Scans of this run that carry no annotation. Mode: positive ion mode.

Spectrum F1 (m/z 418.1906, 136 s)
m/z abundance
112.085 62
129.113 35
136.999 999
138.002 63
194.062 619
195.065 76
208.078 71
245.029 41
265.141 101
282.167 101
328.070 105
345.099 51
416.174 51
418.189 97

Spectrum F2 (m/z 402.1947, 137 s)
m/z abundance
112.084 46
121.002 566
122.006 41
136.999 626
178.065 999
179.070 65
192.084 47
194.063 987
195.063 119
208.077 70
249.146 67
266.174 92
282.168 82
402.195 399

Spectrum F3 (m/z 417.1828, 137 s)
m/z abundance
112.086 42
129.113 56
136.999 999
138.003 78
194.062 739
195.064 72
208.079 80
245.028 32
265.140 125
282.168 151
328.071 98
345.099 44
417.182 74

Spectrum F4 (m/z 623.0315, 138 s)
m/z abundance
289.932 41
331.944 82
351.951 61
393.962 162
413.969 91
415.967 94
455.983 150
457.982 50
475.989 144
477.985 266
540.004 784
541.005 79
558.015 238
623.031 999

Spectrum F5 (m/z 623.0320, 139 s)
m/z abundance
289.929 48
331.943 90
351.949 79
393.961 171
413.969 123
415.965 108
455.982 138
457.977 39
475.990 155
477.985 301
540.004 811
541.008 98
558.015 229
623.031 999

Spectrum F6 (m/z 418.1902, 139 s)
m/z abundance
136.999 579
138.003 46
194.062 999
195.065 108
208.079 102
265.141 72
282.169 177
418.191 264

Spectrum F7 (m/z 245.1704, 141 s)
m/z abundance
69.038 115
81.003 47
86.066 999
91.024 59
107.021 47
109.001 118
111.017 546
127.014 79
135.056 77
136.999 90
137.035 56
139.052 56
143.046 197
155.013 96

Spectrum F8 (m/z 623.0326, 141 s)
m/z abundance
289.930 56
331.944 72
351.951 60
393.963 145
413.970 90
415.966 139
455.983 161
457.978 55
475.989 182
477.985 325
540.004 834
541.010 76
558.014 300
623.031 999

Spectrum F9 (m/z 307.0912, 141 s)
m/z abundance
100.994 73
109.000 145
111.017 754
129.031 92
137.000 117
137.035 126
143.047 999
151.015 176
153.030 80
155.011 99
165.033 137
169.029 108
179.012 128
211.042 232

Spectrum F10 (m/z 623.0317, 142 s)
m/z abundance
289.930 48
331.942 99
351.950 75
393.963 168
413.970 141
415.966 131
455.982 162
457.980 53
475.989 172
477.985 282
540.004 906
541.004 101
558.015 276
623.032 999

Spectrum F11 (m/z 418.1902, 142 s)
m/z abundance
112.085 34
129.114 30
136.999 833
138.003 61
194.062 999
195.066 117
208.079 87
265.139 101
271.009 48
282.168 167
328.070 68
416.175 51
418.190 195

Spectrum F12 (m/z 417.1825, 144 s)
m/z abundance
129.113 60
136.999 850
138.002 51
194.062 999
195.066 89
208.078 51
265.141 191
282.168 123
328.072 30
417.181 90

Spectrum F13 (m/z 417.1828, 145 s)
m/z abundance
72.048 34
136.999 704
138.002 59
194.062 999
195.065 129
208.080 111
265.141 95
271.010 59
282.169 136
283.171 36
328.070 120
399.147 44
417.182 102

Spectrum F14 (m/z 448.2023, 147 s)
m/z abundance
136.999 132
167.012 793
168.016 86
208.079 162
209.051 31
224.020 60
224.075 999
225.078 152
265.141 140
282.167 582
283.169 103
448.200 249

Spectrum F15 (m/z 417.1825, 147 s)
m/z abundance
136.999 815
138.001 38
194.062 999
195.066 78
208.079 78
265.141 36
271.009 39
282.168 105
328.071 86
349.172 43
399.149 42
415.165 80
415.667 37
417.180 96

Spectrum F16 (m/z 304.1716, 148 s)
m/z abundance
86.067 261
139.050 407
146.037 283
146.095 474
159.068 331
167.049 234
181.065 479
187.019 241
188.050 766
213.001 710
215.016 304
231.013 449
259.008 999
287.006 294

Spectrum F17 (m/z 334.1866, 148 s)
m/z abundance
86.067 458
98.031 142
116.044 999
117.047 77
120.056 77
143.057 274
146.094 568
161.070 293
169.111 97
187.124 128
189.068 85
247.147 170
259.000 103
259.092 81

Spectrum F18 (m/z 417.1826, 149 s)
m/z abundance
136.999 999
138.003 75
194.062 449
208.078 138
271.010 72
282.168 104
305.118 50
328.071 216
329.073 56
340.658 43
346.081 55
399.147 49
415.167 77
417.179 197

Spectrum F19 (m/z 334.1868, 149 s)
m/z abundance
86.067 274
116.044 174
137.036 221
139.051 999
146.094 147
155.047 149
159.056 115
165.033 265
171.081 354
179.050 346
207.048 590
225.059 163
239.074 401
257.086 178

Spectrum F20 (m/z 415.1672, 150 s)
m/z abundance
136.999 999
138.002 77
194.062 588
195.065 59
208.078 100
247.010 42
271.011 80
282.168 119
328.070 275
340.659 50
346.081 68
349.173 44
399.146 45
415.167 62

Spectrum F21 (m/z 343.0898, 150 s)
m/z abundance
139.052 95
213.025 52
221.061 155
231.037 52
237.028 60
253.089 999
254.093 101
255.039 68
269.051 68
281.085 124
297.082 240
311.061 112
325.078 111
343.090 924

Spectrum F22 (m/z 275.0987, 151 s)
m/z abundance
95.021 52
100.995 44
109.038 130
137.035 542
138.038 43
139.051 999
140.055 76
147.021 48
155.048 138
165.033 348
171.080 109
179.049 126
183.045 49
207.047 103

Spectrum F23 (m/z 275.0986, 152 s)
m/z abundance
95.056 62
109.037 142
123.055 92
137.035 512
139.051 999
151.052 444
153.068 87
155.047 155
165.033 220
169.064 119
171.079 78
179.049 211
193.066 181
207.047 63

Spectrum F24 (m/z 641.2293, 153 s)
m/z abundance
139.051 123
171.080 67
179.050 48
193.066 70
207.047 140
221.063 173
225.059 72
239.075 856
240.078 115
243.070 75
257.087 999
258.090 141
275.098 217
343.089 60

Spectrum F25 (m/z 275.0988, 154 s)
m/z abundance
79.024 116
95.056 264
105.042 167
109.037 307
123.056 328
137.035 274
139.051 659
151.052 999
153.067 191
165.032 179
169.063 331
179.051 370
193.068 421
197.062 124

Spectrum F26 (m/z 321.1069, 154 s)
m/z abundance
123.055 151
137.036 225
139.051 584
151.052 999
153.068 231
165.033 214
169.065 271
171.081 155
179.049 584
193.066 884
197.061 163
207.046 234
221.063 617
239.075 386

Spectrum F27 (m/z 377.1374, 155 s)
m/z abundance
172.065 176
198.047 57
200.063 74
216.060 100
243.072 999
244.075 144
359.128 48
377.136 310

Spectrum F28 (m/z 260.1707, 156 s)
m/z abundance
84.998 999
86.001 38
144.078 105
201.093 210
260.171 132

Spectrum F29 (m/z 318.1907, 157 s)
m/z abundance
86.067 279
136.038 199
137.035 295
139.051 999
145.073 250
146.094 622
155.050 214
165.034 255
171.080 210
179.049 275
207.047 288
253.035 465
257.030 268
270.063 571

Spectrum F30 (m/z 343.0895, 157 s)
m/z abundance
70.033 134
86.067 765
116.045 337
173.072 136
199.161 194
229.137 116
249.052 115
251.072 115
253.089 253
283.063 121
297.071 119
341.072 106
341.146 106
343.090 999

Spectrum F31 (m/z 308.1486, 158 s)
m/z abundance
113.044 142
120.054 33
136.999 482
155.095 999
156.099 70
172.123 390
173.126 31

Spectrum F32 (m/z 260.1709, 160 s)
m/z abundance
71.053 57
84.998 999
99.015 50
105.042 75
109.039 98
112.996 49
137.035 61
139.016 58
144.077 113
145.044 45
165.071 52
177.071 88
201.094 149
260.171 90

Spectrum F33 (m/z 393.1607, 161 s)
m/z abundance
84.014 307
88.010 115
120.971 84
130.025 999
131.029 87
137.998 258
154.027 159
159.062 95
171.053 98
199.054 86
200.037 119
217.065 231
262.153 320
295.104 85

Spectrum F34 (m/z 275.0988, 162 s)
m/z abundance
81.039 62
95.020 63
109.038 228
137.035 829
138.039 69
139.051 999
140.054 84
147.021 69
155.048 246
165.033 470
171.080 100
179.049 185
183.046 75
207.047 100

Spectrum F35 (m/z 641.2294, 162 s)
m/z abundance
139.051 290
171.080 86
179.050 122
207.047 283
225.059 559
226.062 74
239.076 654
240.079 89
243.071 787
244.074 110
257.087 999
258.091 143
261.082 114
275.099 230

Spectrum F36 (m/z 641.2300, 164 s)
m/z abundance
139.051 194
157.063 140
179.050 99
207.047 164
225.059 512
226.062 96
239.075 322
243.071 551
244.074 85
257.087 999
258.090 176
275.098 176
343.091 239
369.106 150

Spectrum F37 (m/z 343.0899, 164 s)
m/z abundance
70.033 375
86.066 647
147.058 171
183.130 165
187.123 148
191.050 344
209.062 180
209.096 205
229.138 801
230.139 203
253.090 901
297.079 275
325.078 167
343.088 999

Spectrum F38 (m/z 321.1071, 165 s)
m/z abundance
109.038 85
123.018 105
125.034 190
137.035 891
139.051 999
151.053 107
155.047 343
157.063 370
165.033 362
179.050 542
181.064 95
183.046 108
207.047 374
225.059 289

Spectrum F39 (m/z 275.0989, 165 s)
m/z abundance
86.066 117
91.026 58
93.042 72
103.026 122
109.041 82
120.054 999
131.061 57
135.056 103
137.036 267
139.051 267
157.068 57
165.032 154
177.075 53
195.079 54

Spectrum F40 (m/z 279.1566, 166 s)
m/z abundance
86.066 379
103.026 83
105.041 84
120.055 999
121.059 133
137.000 238
155.048 75
159.020 51
173.060 62
187.018 68
215.018 56
217.033 71
271.010 190
272.014 64

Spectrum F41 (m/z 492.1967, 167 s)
m/z abundance
121.075 275
130.025 190
136.999 256
143.988 220
162.000 526
167.084 254
179.027 267
239.072 211
242.107 455
260.118 203
284.082 175
345.138 999
346.141 218
417.160 197

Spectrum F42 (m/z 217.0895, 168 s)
m/z abundance
83.019 508
87.015 44
99.015 108
101.031 215
111.017 738
113.033 251
127.050 170
129.028 45
137.035 51
155.047 999
156.051 74
173.060 459
174.061 43
217.090 87

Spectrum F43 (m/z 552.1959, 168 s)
m/z abundance
136.999 203
194.062 625
195.065 73
208.079 97
271.010 444
272.014 84
328.071 999
329.073 172
330.079 32
342.086 67
399.148 87
416.175 187
417.177 39
552.195 763

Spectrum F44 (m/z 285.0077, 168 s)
m/z abundance
92.020 772
93.025 31
108.017 999
109.020 50
110.033 69
129.991 102
155.989 814
156.991 54
216.085 34

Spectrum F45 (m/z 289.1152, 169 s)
m/z abundance
93.041 165
95.056 151
105.042 131
123.054 359
133.040 258
151.052 783
153.068 960
161.038 236
165.068 123
169.066 117
179.049 999
193.067 374
215.016 229
221.063 361

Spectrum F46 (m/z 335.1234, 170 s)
m/z abundance
119.059 186
137.072 283
151.053 192
153.068 371
165.069 446
167.085 147
179.050 376
193.067 313
207.083 120
211.078 249
221.064 366
235.080 999
253.092 409
271.103 113

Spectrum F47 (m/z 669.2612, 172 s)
m/z abundance
146.094 51
159.090 61
187.089 51
211.079 52
235.081 367
253.092 847
254.096 125
271.104 999
272.107 142
281.089 62
289.116 196
299.100 94
357.108 131
622.029 50

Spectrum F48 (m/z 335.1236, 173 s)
m/z abundance
109.074 167
119.059 296
136.038 227
137.073 362
151.052 217
165.069 601
167.085 210
179.051 214
193.067 239
207.083 164
211.080 220
221.063 329
235.080 999
253.091 409

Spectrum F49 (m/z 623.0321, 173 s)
m/z abundance
324.178 81
331.942 74
351.951 65
393.963 156
413.971 93
415.968 102
455.983 155
457.979 57
475.989 169
477.986 271
540.003 865
541.006 80
558.017 236
623.032 999

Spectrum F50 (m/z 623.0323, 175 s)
m/z abundance
331.940 74
338.195 103
351.950 52
393.963 154
413.971 111
415.965 106
455.980 126
457.977 52
475.989 170
477.986 283
540.003 776
541.009 89
558.013 207
623.031 999

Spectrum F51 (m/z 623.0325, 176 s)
m/z abundance
289.931 61
331.943 97
351.951 83
353.948 54
393.963 194
413.971 114
415.966 111
455.984 147
475.990 210
477.985 343
540.004 902
541.005 80
558.016 298
623.031 999

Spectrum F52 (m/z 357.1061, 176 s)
m/z abundance
137.034 71
149.037 59
159.093 59
181.063 75
211.046 103
223.110 90
231.081 81
239.073 69
253.089 158
267.110 74
295.102 123
339.092 75
355.162 61
357.105 999

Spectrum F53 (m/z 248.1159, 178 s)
m/z abundance
75.990 40
88.976 121
109.074 127
122.001 33
127.087 107
159.061 999
160.064 68
161.058 31
161.075 31

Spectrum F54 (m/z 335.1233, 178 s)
m/z abundance
137.037 171
139.051 487
151.052 752
153.068 533
161.039 183
165.034 152
169.065 282
179.050 999
193.066 857
197.062 168
207.047 191
221.063 913
239.074 246
253.093 259

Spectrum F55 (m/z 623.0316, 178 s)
m/z abundance
269.925 51
331.943 69
351.951 77
393.962 185
413.969 115
415.966 117
455.982 132
457.980 56
475.990 225
477.985 294
540.003 848
541.007 97
558.015 245
623.031 999

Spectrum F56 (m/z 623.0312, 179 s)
m/z abundance
331.944 95
351.949 43
373.956 44
393.964 164
413.970 93
415.966 101
455.982 147
457.979 49
475.989 195
477.986 274
540.003 854
541.008 83
558.015 199
623.031 999

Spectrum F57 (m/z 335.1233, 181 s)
m/z abundance
137.036 388
139.051 999
140.056 84
151.052 188
155.047 121
165.033 404
169.065 116
171.080 228
179.049 392
183.045 90
193.068 233
207.047 410
221.063 141
239.076 220

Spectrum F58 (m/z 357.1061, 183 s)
m/z abundance
86.066 999
87.070 112
137.033 68
149.073 70
151.046 70
159.094 66
199.161 408
241.063 98
245.165 62
259.112 64
265.064 59
277.082 70
283.069 64
301.081 80

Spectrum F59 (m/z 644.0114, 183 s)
m/z abundance
235.084 32
267.108 82
277.082 33
281.122 82
285.120 45
293.122 101
295.140 93
297.156 362
298.163 46
325.110 43
353.112 57
371.123 999
372.126 193
387.089 35

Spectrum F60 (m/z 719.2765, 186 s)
m/z abundance
229.100 86
299.154 85
302.802 77
325.156 94
338.195 164
352.209 299
361.173 89
366.226 208
368.212 314
369.216 214
371.123 999
372.128 166
382.223 141
434.190 104

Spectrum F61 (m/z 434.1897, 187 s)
m/z abundance
75.990 118
109.074 72
127.087 157
129.041 79
130.025 57
159.062 999
160.065 94
161.056 57
162.000 277
179.028 272
202.107 185
287.128 222
359.153 103
385.181 56

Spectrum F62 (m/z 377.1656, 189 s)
m/z abundance
75.990 38
84.014 93
109.074 60
122.001 190
127.087 175
130.025 60
142.008 76
159.061 999
160.064 88
161.059 50
188.019 92
202.107 31
234.026 35
248.114 34

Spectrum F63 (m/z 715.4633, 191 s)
m/z abundance
293.198 41
367.200 436
368.205 119
369.216 999
370.219 211
371.122 452
371.221 33
372.126 71
372.183 42
385.178 34

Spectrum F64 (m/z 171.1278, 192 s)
m/z abundance
72.013 999
73.017 37
83.056 134
89.041 67
121.993 37
171.127 181

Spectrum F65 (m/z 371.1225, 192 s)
m/z abundance
135.054 41
223.108 35
281.121 230
311.093 31
325.119 65
339.094 39
351.206 41
369.215 999
371.122 334

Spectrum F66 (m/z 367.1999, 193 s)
m/z abundance
120.055 39
121.075 40
137.070 47
165.069 49
180.083 35
193.068 63
235.079 113
267.105 47
269.096 39
349.161 40
349.192 34
365.146 58
365.183 63
367.200 999

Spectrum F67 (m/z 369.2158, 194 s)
m/z abundance
195.078 31
367.200 999
369.214 165

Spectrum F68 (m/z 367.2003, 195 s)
m/z abundance
117.043 15
151.051 13
153.066 18
179.047 22
194.068 11
195.080 40
213.102 12
221.063 21
239.075 20
253.088 20
337.194 11
365.147 18
365.183 41
367.200 999

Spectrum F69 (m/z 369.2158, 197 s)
m/z abundance
367.200 999
369.215 599

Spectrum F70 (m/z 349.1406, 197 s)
m/z abundance
93.042 127
107.057 165
109.076 141
119.059 267
121.075 132
137.072 313
145.077 122
165.069 396
167.085 209
193.066 189
207.085 120
211.077 155
235.081 999
253.090 287

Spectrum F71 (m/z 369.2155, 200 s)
m/z abundance
105.043 92
139.021 54
169.067 65
173.080 72
193.065 56
247.916 67
253.121 57
261.092 52
279.144 210
281.155 63
337.027 58
351.195 61
367.200 972
369.214 999

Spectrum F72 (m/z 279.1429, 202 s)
m/z abundance
81.040 87
91.026 59
93.040 91
105.041 111
133.077 70
142.050 71
147.091 160
161.110 56
218.091 65
223.048 83
259.074 74
261.132 59
277.128 100
279.142 999

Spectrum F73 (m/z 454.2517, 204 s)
m/z abundance
95.056 95
107.057 72
123.029 110
124.015 199
142.003 999
184.052 84
230.104 146
231.015 142
259.111 77
277.201 115
319.183 75
365.188 86
451.279 141
452.276 147

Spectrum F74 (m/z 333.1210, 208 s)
m/z abundance
81.039 85
105.041 67
119.058 103
131.061 111
155.065 97
159.058 61
181.087 84
197.077 373
213.110 79
235.073 71
245.099 76
261.057 170
275.151 81
333.121 999

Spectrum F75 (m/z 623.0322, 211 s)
m/z abundance
289.930 47
331.942 95
351.952 52
353.949 50
393.962 144
413.970 85
415.965 101
455.981 125
475.989 145
477.985 316
540.004 765
541.006 83
558.014 262
623.032 999

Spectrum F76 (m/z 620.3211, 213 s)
m/z abundance
143.988 81
162.000 550
179.028 999
195.118 90
233.042 247
308.079 390
393.962 126
455.253 91
455.984 105
475.990 122
477.984 222
540.004 522
541.006 92
558.016 188

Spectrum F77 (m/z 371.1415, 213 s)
m/z abundance
109.038 79
109.075 93
135.058 78
145.077 88
158.133 95
159.063 95
171.057 87
175.091 112
179.048 99
253.099 76
279.142 125
281.159 262
369.220 362
371.140 999

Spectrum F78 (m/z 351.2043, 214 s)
m/z abundance
79.023 82
93.041 110
111.054 112
251.018 88
269.031 147
279.017 92
297.027 225
307.010 83
325.023 999
331.180 120
333.193 93
349.156 102
349.189 248
351.205 930

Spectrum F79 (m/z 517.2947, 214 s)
m/z abundance
146.037 8
202.055 8
203.034 19
203.084 21
205.050 15
335.208 17
337.226 19
399.193 8
497.188 85
498.189 11
499.286 13
515.203 13
515.280 242
517.295 999

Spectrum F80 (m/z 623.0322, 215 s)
m/z abundance
289.930 49
331.943 98
351.952 66
393.962 157
413.971 117
415.966 121
455.983 147
457.981 67
475.989 194
477.985 308
540.005 909
541.009 87
558.015 281
623.032 999

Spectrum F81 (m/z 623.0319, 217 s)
m/z abundance
331.943 65
351.953 48
353.944 44
393.963 152
413.969 99
415.965 100
455.982 138
457.975 49
475.987 160
477.985 285
540.003 799
541.007 96
558.016 250
623.032 999

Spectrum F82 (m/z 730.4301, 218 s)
m/z abundance
194.061 355
195.066 52
223.090 184
237.107 129
282.167 127
417.182 551
418.191 550
419.192 190
540.302 53
612.327 199
613.329 77
712.425 70
728.412 156
730.430 999

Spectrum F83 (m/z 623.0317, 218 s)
m/z abundance
289.928 40
331.942 57
351.952 48
393.962 124
413.972 101
415.968 93
455.982 125
457.977 37
475.990 148
477.984 308
540.004 780
541.009 74
558.015 250
623.032 999

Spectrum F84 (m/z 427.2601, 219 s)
m/z abundance
107.058 36
109.075 39
177.034 35
183.055 30
183.096 34
195.046 112
195.087 30
200.111 37
291.115 33
335.207 47
351.158 35
367.164 30
425.218 37
427.259 999

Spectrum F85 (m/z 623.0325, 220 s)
m/z abundance
289.931 52
331.944 70
351.951 60
393.963 139
413.972 96
415.967 99
455.982 126
457.977 50
475.989 160
477.986 248
540.003 770
541.006 99
558.015 235
623.031 999

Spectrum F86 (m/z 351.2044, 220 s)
m/z abundance
93.041 26
105.041 32
107.021 37
107.057 42
119.058 49
161.073 29
166.995 36
235.077 33
247.157 26
269.028 32
277.204 36
325.026 99
349.189 657
351.203 999

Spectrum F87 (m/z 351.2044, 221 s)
m/z abundance
81.040 9
109.074 13
119.059 9
131.062 11
133.076 11
293.131 9
297.026 8
325.025 16
349.188 277
351.204 999

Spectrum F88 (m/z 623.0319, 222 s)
m/z abundance
331.943 99
351.204 49
351.950 59
393.965 141
413.970 84
415.965 81
455.982 128
457.979 44
475.990 149
477.986 300
540.004 781
541.005 94
558.013 234
623.031 999

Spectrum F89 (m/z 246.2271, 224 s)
m/z abundance
70.033 58
79.023 20
88.046 142
102.062 45
105.039 14
106.058 118
107.058 15
184.185 25
185.108 11
202.197 37
228.216 214
229.218 20
244.191 29
246.227 999

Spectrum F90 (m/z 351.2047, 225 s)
m/z abundance
291.146 33
331.176 78
349.188 999
351.204 558

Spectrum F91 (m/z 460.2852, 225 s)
m/z abundance
84.014 257
102.027 150
130.024 505
147.053 182
148.037 511
277.203 156
283.145 105
365.157 120
367.236 818
368.241 288
395.231 295
396.237 136
457.237 999
458.237 440

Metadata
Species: Turbinellus floccosus
Instrument: impact HD
Extract: methanol
Material: mushroom fruiting body tissue
Setting: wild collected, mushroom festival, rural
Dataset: Mount Pisgah Mushrooms 2019 Samples
